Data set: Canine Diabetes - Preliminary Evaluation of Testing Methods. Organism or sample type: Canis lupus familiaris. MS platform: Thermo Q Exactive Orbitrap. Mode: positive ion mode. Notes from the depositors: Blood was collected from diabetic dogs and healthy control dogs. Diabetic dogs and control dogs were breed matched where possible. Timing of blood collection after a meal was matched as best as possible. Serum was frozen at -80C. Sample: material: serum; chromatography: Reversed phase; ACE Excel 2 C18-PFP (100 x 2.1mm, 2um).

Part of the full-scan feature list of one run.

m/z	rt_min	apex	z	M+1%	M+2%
161.0644	7.32	2.7e5	2	17	-
88.0232	7.34	2.1e5	-	-	-
192.1378	7.35	5.4e5	1	14	-
232.1537	7.36	5.9e5	1	11	-
82.0221	7.36	4.0e5	-	-	-
89.5067	7.37	1.0e6	-	-	-
302.1953	7.38	1.1e6	1	17	-
99.0138	7.40	2.8e5	-	-	-
195.0647	7.40	1.8e5	-	-	-
258.1692	7.41	3.1e5	1	15	-
367.1489	7.41	5.2e5	1	18	-
188.1276	7.42	3.0e5	1	9	-
160.0753	7.43	3.6e5	-	-	-
192.0687	7.43	3.5e5	-	-	-
201.0329	7.43	3.2e5	2	20	-
262.0137	7.43	2.6e5	1	16	-
143.0728	7.43	8.7e5	1	7	-
189.5248	7.43	3.8e5	2	21	-
180.5193	7.43	2.6e5	2	19	-
253.1174	7.43	1.9e5	1	16	-
144.0806	7.43	7.7e5	1	15	-
184.0751	7.43	3.6e5	1	16	-
241.1537	7.43	2.9e5	-	-	-
88.0232	7.43	2.1e5	-	-	-
232.1537	7.44	1.1e6	1	14	-
79.0178	7.44	6.3e5	-	-	-
91.0242	7.44	2.7e5	-	-	-
319.1353	7.44	3.5e5	1	16	-
89.5066	7.44	1.0e6	-	-	-
314.1801	7.44	3.5e5	1	14	-
231.1698	7.46	3.1e5	1	12	-
152.0703	7.46	3.3e5	1	14	-
223.1070	7.46	2.5e5	1	16	-
136.1119	7.46	4.3e5	1	10	-
209.1279	7.47	3.7e5	1	12	-
152.0360	7.47	1.0e6	2	14	-
140.5280	7.47	2.7e5	-	-	-
132.0806	7.48	2.7e5	1	13	-
204.1226	7.48	4.0e5	1	10	-
82.0221	7.50	4.9e5	-	-	-
170.0808	7.51	2.0e5	-	-	-
194.1746	7.51	2.4e5	-	-	-
102.0609	7.51	1.9e5	-	-	-
229.1177	7.51	7.5e5	1	11	-
88.0757	7.51	2.6e5	-	-	-
172.1022	7.52	2.0e5	-	-	-
349.1823	7.53	1.1e6	1	17	3
327.2004	7.53	6.7e5	1	17	-
197.1280	7.53	4.5e5	1	11	-
413.1406	7.53	2.0e5	1	20	-
372.2581	7.53	2.0e5	1	18	-
217.0966	7.54	2.4e5	-	-	-
166.1435	7.54	2.0e5	-	-	-
70.0125	7.55	1.2e6	-	-	-
89.5067	7.55	1.0e6	-	-	-
117.0908	7.55	2.1e5	-	-	-
215.1247	7.56	2.3e5	-	-	-
136.1118	7.56	2.2e5	-	-	-
128.0489	7.56	2.1e5	-	-	-
156.1016	7.56	1.8e5	-	-	-
131.1065	7.57	2.2e5	-	-	-
247.1434	7.57	3.9e5	1	16	-
109.5214	7.57	2.4e5	-	-	-
89.5066	7.58	1.1e6	-	-	-
224.0910	7.58	5.1e5	1	13	-
103.0315	7.58	2.7e5	-	-	-
73.0648	7.58	2.1e5	-	-	-
123.0487	7.59	3.0e5	-	-	-
183.1124	7.60	2.9e5	1	9	-
172.0962	7.60	2.7e5	-	-	-
170.0810	7.61	4.1e5	-	-	-
261.1218	7.61	6.6e5	-	-	-
232.1172	7.61	2.3e5	-	-	-
79.0178	7.62	7.1e5	-	-	-
222.1484	7.62	4.6e5	-	-	-
204.7913	7.62	2.6e5	-	-	-
230.0971	7.62	1.1e6	-	-	-
162.1100	7.62	5.2e5	-	-	-
151.0344	7.62	3.1e5	-	-	-
74.0235	7.63	1.2e6	1	8	-
243.0528	7.63	1.1e6	-	-	-
447.1322	7.63	5.5e5	-	-	-
190.0831	7.63	3.9e5	-	-	-
206.1807	7.63	2.9e5	-	-	-
158.0594	7.63	2.6e5	-	-	-
651.2223	7.63	2.2e5	1	38	-
143.0721	7.63	1.2e6	1	13	-
84.0637	7.63	8.5e5	-	-	-
115.0531	7.63	7.9e5	-	-	-
170.0602	7.63	7.5e5	-	-	-
221.0924	7.63	7.3e5	1	25	-
151.5441	7.63	5.5e5	-	-	-
142.5389	7.63	5.2e5	-	-	-
249.0599	7.63	3.9e5	-	-	-
157.0758	7.63	3.8e5	-	-	-
206.0198	7.63	3.7e5	-	-	-
237.0860	7.63	3.4e5	-	-	-
77.0380	7.63	2.9e5	-	-	-
147.0631	7.63	2.8e5	-	-	-
219.0748	7.63	2.5e5	-	-	-
134.0929	7.63	2.4e5	-	-	-
346.1539	7.63	2.2e5	-	-	-
91.0537	7.63	1.9e5	-	-	-
225.1515	7.63	1.9e5	-	-	-
204.0894	7.63	3.8e5	-	-	-
206.1765	7.63	3.5e5	-	-	-
203.0819	7.63	3.4e5	-	-	-
142.0649	7.63	3.4e5	-	-	-
305.0204	7.63	2.9e5	-	-	-
173.0704	7.63	1.9e5	-	-	-
224.0698	7.64	4.5e5	-	-	-
290.0515	7.64	2.2e5	-	-	-
158.0838	7.64	2.0e5	-	-	-
217.0962	7.65	1.3e6	1	16	-
358.2058	7.65	3.2e5	-	-	-
113.0353	7.65	2.9e5	-	-	-
171.0053	7.65	2.0e5	-	-	-
248.1280	7.65	2.6e5	-	-	-
363.1622	7.65	2.5e5	-	-	-
108.5363	7.65	2.0e5	-	-	-
138.0547	7.65	1.3e6	1	9	-
120.0442	7.65	9.8e5	-	-	-
111.5407	7.66	8.8e5	-	-	-
175.1073	7.66	4.3e5	-	-	-
132.1017	7.66	4.2e5	-	-	-
314.0862	7.66	2.2e5	-	-	-
215.1248	7.66	3.8e5	-	-	-
249.0893	7.66	1.9e5	-	-	-
145.0349	7.67	1.3e6	-	-	-
99.0138	7.67	2.5e5	-	-	-
265.1543	7.67	2.0e5	1	17	-
124.0755	7.68	2.9e5	-	-	-
82.0221	7.68	4.6e5	-	-	-
102.0060	7.68	1.9e5	-	-	-
88.0757	7.69	2.5e5	-	-	-
186.9559	7.69	2.3e5	-	-	-
89.5066	7.69	1.1e6	-	-	-
171.9925	7.69	6.5e5	-	-	-
173.0298	7.69	5.5e5	-	-	-
144.0435	7.69	3.2e5	-	-	-
226.1045	7.69	3.1e5	1	11	-
155.5282	7.69	2.8e5	2	18	-
162.0547	7.69	2.5e5	1	13	-
204.1225	7.69	2.5e5	-	-	-
164.5336	7.69	1.9e5	2	14	-
261.1226	7.70	1.3e6	1	19	-
264.1417	7.70	2.5e5	-	-	-
393.2084	7.70	7.1e5	1	18	-
371.2267	7.70	5.0e5	1	18	-
152.5336	7.71	1.9e5	-	-	-
70.0125	7.72	1.1e6	-	-	-
243.1822	7.72	2.6e5	-	-	-
98.9842	7.73	2.4e5	-	-	-
296.1484	7.73	2.3e5	1	17	-
174.1121	7.74	1.3e6	1	8	-
111.1166	7.74	2.1e5	1	10	-
82.5371	7.74	4.9e5	-	-	-
251.1019	7.74	3.2e5	1	11	-
82.0221	7.75	4.9e5	-	-	-
295.1281	7.75	1.1e6	1	15	-
226.1044	7.77	2.8e5	1	15	-
82.0221	7.77	5.0e5	-	-	-
89.5067	7.80	1.2e6	-	-	-
287.1601	7.80	2.9e5	2	29	-
82.0221	7.80	4.9e5	-	-	-
91.0273	7.81	1.4e6	-	-	-
158.0961	7.81	6.3e5	1	15	-
130.1588	7.81	1.3e6	1	9	-
175.1073	7.82	1.0e6	1	7	-
148.0571	7.82	2.5e5	-	-	-
132.1017	7.82	7.8e5	1	7	-
402.2324	7.82	3.2e5	1	23	-
127.0752	7.84	2.4e5	-	-	-
244.1537	7.84	3.3e5	1	12	-
216.1014	7.85	1.3e6	1	15	-
437.2349	7.85	5.0e5	1	19	-
415.2528	7.85	3.7e5	1	18	-
141.0439	7.85	2.9e5	-	-	-
102.0626	7.86	1.9e5	-	-	-
267.1196	7.86	2.7e5	1	12	-
169.0856	7.87	3.1e5	-	-	-
209.0780	7.87	2.8e5	1	13	-
99.0138	7.87	2.7e5	-	-	-
140.5517	7.87	2.7e5	-	-	-
204.0651	7.88	9.8e5	1	12	-
190.1434	7.88	8.5e5	1	11	3
160.0965	7.88	4.5e5	1	7	-
114.0913	7.88	4.1e5	1	9	-
83.5169	7.88	1.9e5	-	-	-
180.0698	7.88	1.2e6	2	18	-
82.0221	7.88	5.0e5	-	-	-
168.5619	7.88	1.9e5	-	-	-
83.5168	7.91	1.9e5	-	-	-
208.0599	7.92	1.2e6	1	11	-
164.5336	7.92	4.2e5	2	14	-
236.1638	7.92	2.4e5	1	26	-
245.1853	7.92	6.2e5	1	15	-
216.1377	7.93	8.9e5	1	15	-
82.0221	7.93	5.3e5	-	-	-
83.5168	7.93	2.3e5	-	-	-
246.1555	7.93	1.8e5	-	-	-
89.5066	7.94	1.2e6	-	-	-
265.1175	7.95	5.5e5	1	13	-
88.0757	7.95	2.4e5	-	-	-
328.2320	7.96	2.0e5	1	16	-
192.1048	7.96	8.1e5	1	10	5
82.0221	7.96	5.4e5	-	-	-
160.1328	7.96	2.8e5	1	10	-
175.0785	7.96	2.7e5	-	-	-
446.2586	7.97	2.4e5	1	22	-
83.5168	7.97	1.9e5	-	-	-
285.0991	7.97	2.9e5	1	16	-
188.0701	7.97	6.7e5	1	12	-
515.2619	7.97	2.9e5	1	32	-
176.0372	7.98	3.0e5	1	10	-
481.2610	7.98	3.9e5	1	20	-
459.2790	7.98	2.7e5	1	21	-
224.0403	7.98	2.0e5	-	-	-
263.1019	7.98	6.7e5	1	14	2
377.1445	7.99	6.3e5	1	24	-
321.0894	7.99	5.8e5	1	18	6
144.0805	7.99	3.0e5	-	-	-
88.0756	7.99	2.3e5	-	-	-
152.0703	8.00	2.0e5	-	-	-
136.1118	8.00	3.7e5	1	10	-
155.1175	8.02	4.9e5	1	8	-
88.0756	8.02	2.5e5	-	-	-
267.1197	8.02	2.4e5	1	12	-
275.1052	8.03	2.8e5	1	13	-
89.5066	8.03	1.2e6	-	-	-
82.0221	8.03	5.6e5	-	-	-
83.5168	8.03	1.9e5	-	-	-
228.1012	8.04	4.6e5	-	-	-
90.5068	8.04	1.9e5	-	-	-
147.5596	8.04	5.3e5	-	-	-
79.0178	8.04	3.6e5	-	-	-
132.1017	8.04	3.1e5	-	-	-
168.0728	8.04	2.1e5	2	15	-
128.1068	8.05	9.6e5	1	7	-
156.1016	8.05	4.8e5	1	8	-
88.0756	8.05	2.5e5	-	-	-
89.5066	8.06	1.3e6	-	-	-
149.0231	8.06	6.3e5	1	10	-
167.0328	8.06	2.9e5	1	10	-
144.0203	8.06	2.2e5	-	-	-
102.0072	8.06	2.4e5	-	-	-
82.0221	8.08	5.6e5	-	-	-
275.1381	8.08	1.2e6	1	16	2
245.1852	8.08	2.4e5	-	-	-
161.0650	8.09	3.1e5	2	12	-
142.0860	8.09	2.0e5	-	-	-
83.5168	8.09	2.0e5	-	-	-
520.3319	8.10	1.3e6	1	23	5
160.0965	8.10	1.0e6	1	8	-
140.5517	8.10	4.5e5	-	-	-
114.0912	8.10	3.7e5	1	8	-
525.2871	8.10	3.4e5	1	26	-
503.3053	8.10	2.4e5	1	23	-
149.5570	8.10	1.9e5	-	-	-
490.2853	8.10	1.8e5	1	25	-
146.0928	8.10	3.4e5	-	-	-
89.5066	8.11	1.2e6	-	-	-
171.0912	8.11	5.1e5	1	12	-
79.0178	8.11	4.2e5	-	-	-
84.0637	8.11	3.6e5	-	-	-
169.0518	8.11	2.2e5	-	-	-
130.0649	8.11	2.0e5	-	-	-
249.4935	8.11	3.3e5	-	-	-
169.0756	8.11	3.3e5	-	-	-
173.1069	8.11	2.4e5	-	-	-
329.1561	8.11	3.2e5	1	18	-
102.0060	8.11	2.5e5	-	-	-
83.5168	8.13	2.1e5	-	-	-
88.0756	8.13	2.6e5	-	-	-
442.2652	8.13	2.1e5	1	26	-
70.0125	8.14	1.1e6	-	-	-
89.5066	8.14	1.2e6	-	-	-
79.0178	8.14	3.7e5	-	-	-
166.0860	8.15	2.7e5	1	10	-
99.0138	8.15	2.9e5	-	-	-
102.0627	8.15	1.9e5	-	-	-
83.5169	8.16	2.2e5	-	-	-
82.0221	8.17	5.5e5	-	-	-
152.0703	8.17	4.1e5	1	9	-
89.5066	8.18	1.2e6	-	-	-
192.0651	8.18	1.9e5	-	-	-
249.2426	8.19	4.4e5	-	-	-
267.1196	8.20	2.6e5	1	13	-
564.3581	8.20	1.1e6	1	26	7
569.3135	8.20	2.6e5	1	25	-
547.3315	8.20	2.0e5	1	29	-
79.0178	8.20	3.8e5	-	-	-
234.0577	8.21	9.9e5	1	15	4
211.0937	8.21	2.0e5	-	-	-
269.1354	8.22	2.2e5	1	17	-
188.1277	8.23	1.0e6	1	11	-
210.1096	8.23	4.2e5	1	11	-
79.0178	8.23	4.0e5	-	-	-
170.1172	8.23	1.0e6	1	9	-
86.0963	8.23	5.2e5	1	5	-
156.5649	8.23	5.0e5	2	14	-
148.0614	8.23	3.9e5	-	-	-
196.0940	8.23	2.7e5	-	-	-
168.0728	8.23	1.2e6	2	17	-
253.0852	8.23	2.2e5	-	-	-
89.5066	8.24	1.2e6	-	-	-
90.5068	8.24	2.1e5	-	-	-
263.1382	8.24	3.2e5	1	18	-
79.0178	8.26	3.5e5	-	-	-
83.5169	8.26	2.3e5	-	-	-
137.0308	8.27	6.9e5	-	-	-
178.0571	8.27	3.2e5	2	16	-
91.0536	8.27	1.9e5	-	-	-
146.0359	8.27	3.4e5	-	-	-
83.5168	8.28	2.1e5	-	-	-
79.0178	8.29	3.3e5	-	-	-
250.1794	8.29	1.9e5	-	-	-
342.2476	8.29	2.1e5	1	21	-
608.3842	8.30	8.1e5	1	31	7
315.6862	8.30	2.3e5	2	28	-
296.1822	8.30	2.0e5	2	28	-
613.3398	8.30	1.9e5	1	31	-
82.0221	8.30	5.7e5	-	-	-
83.5168	8.30	2.3e5	-	-	-
89.5066	8.31	1.3e6	-	-	-
334.1388	8.31	2.2e5	1	20	-
236.1638	8.32	2.1e5	1	15	-
79.0178	8.33	3.5e5	-	-	-
83.5168	8.33	2.2e5	-	-	-
271.1145	8.34	3.9e5	1	12	-
102.0064	8.34	2.7e5	-	-	-
83.5169	8.34	2.3e5	-	-	-
234.1311	8.36	3.8e5	1	20	-
89.5067	8.37	1.3e6	-	-	-
79.0178	8.37	3.3e5	-	-	-
209.1144	8.37	3.3e5	1	11	-
194.1148	8.38	9.1e5	-	-	-
652.4105	8.38	4.6e5	1	30	11
318.1951	8.38	4.0e5	2	31	-
335.2220	8.38	8.9e5	2	35	-
337.6994	8.38	6.6e5	2	37	-
326.7085	8.38	4.8e5	2	30	-
97.5144	8.38	3.1e5	-	-	-
150.1275	8.38	3.0e5	-	-	-
95.0438	8.38	2.3e5	-	-	-
169.1219	8.38	2.0e5	1	17	-
74.0601	8.39	3.4e5	-	-	-
89.5067	8.40	1.3e6	-	-	-
82.0221	8.40	6.1e5	-	-	-
199.9871	8.40	7.8e5	-	-	-
172.1328	8.40	5.9e5	-	-	-
295.1145	8.40	4.3e5	1	16	-
205.0967	8.40	2.2e5	1	15	-
102.0082	8.40	2.0e5	-	-	-
273.1665	8.41	3.9e5	-	-	-
82.0221	8.41	5.3e5	-	-	-
251.1847	8.41	3.0e5	1	15	-
169.0757	8.42	8.9e5	1	13	-
83.5169	8.42	2.3e5	-	-	-
386.2739	8.42	2.0e5	1	18	-
271.1146	8.43	4.7e5	1	15	-
209.0916	8.43	2.7e5	-	-	-
82.0221	8.43	5.3e5	-	-	-
166.0861	8.43	1.8e5	-	-	-
304.1284	8.44	2.0e5	1	17	-
156.5362	8.44	4.3e5	2	15	-
192.0651	8.45	1.1e6	1	10	-
79.0178	8.45	3.6e5	-	-	-
102.0063	8.45	2.7e5	-	-	-
164.0737	8.45	1.2e6	1	8	4
130.0497	8.45	1.2e6	1	6	-
147.0472	8.45	8.5e5	-	-	-
152.0377	8.45	7.1e5	2	14	-
118.0683	8.45	5.8e5	1	5	10
143.0324	8.45	5.4e5	-	-	-
160.0788	8.45	4.7e5	1	10	6
184.0588	8.45	3.6e5	2	24	-
188.0736	8.45	3.0e5	-	-	-
225.0576	8.45	2.1e5	2	19	-
151.0185	8.45	2.1e5	-	-	-
164.5431	8.45	1.9e5	-	-	-
285.0574	8.45	1.8e5	-	-	-
357.2348	8.46	1.5e6	2	30	-
348.7216	8.46	4.9e5	2	38	-
359.7125	8.46	6.6e5	2	32	-
340.2085	8.46	3.5e5	2	34	-
696.4369	8.46	1.8e5	1	30	-
89.5067	8.47	1.2e6	-	-	-
79.0178	8.47	3.3e5	-	-	-
83.5169	8.48	2.4e5	-	-	-
229.1406	8.49	2.2e5	-	-	-
207.1587	8.49	2.0e5	-	-	-
143.1064	8.50	1.9e5	-	-	-
89.5067	8.51	1.1e6	-	-	-
129.0075	8.51	8.3e5	-	-	-
141.5319	8.51	2.0e5	-	-	-
116.0341	8.51	7.5e5	1	4	-
132.0290	8.51	7.2e5	-	-	-
127.5259	8.51	5.3e5	-	-	-
228.9901	8.51	2.0e5	-	-	-
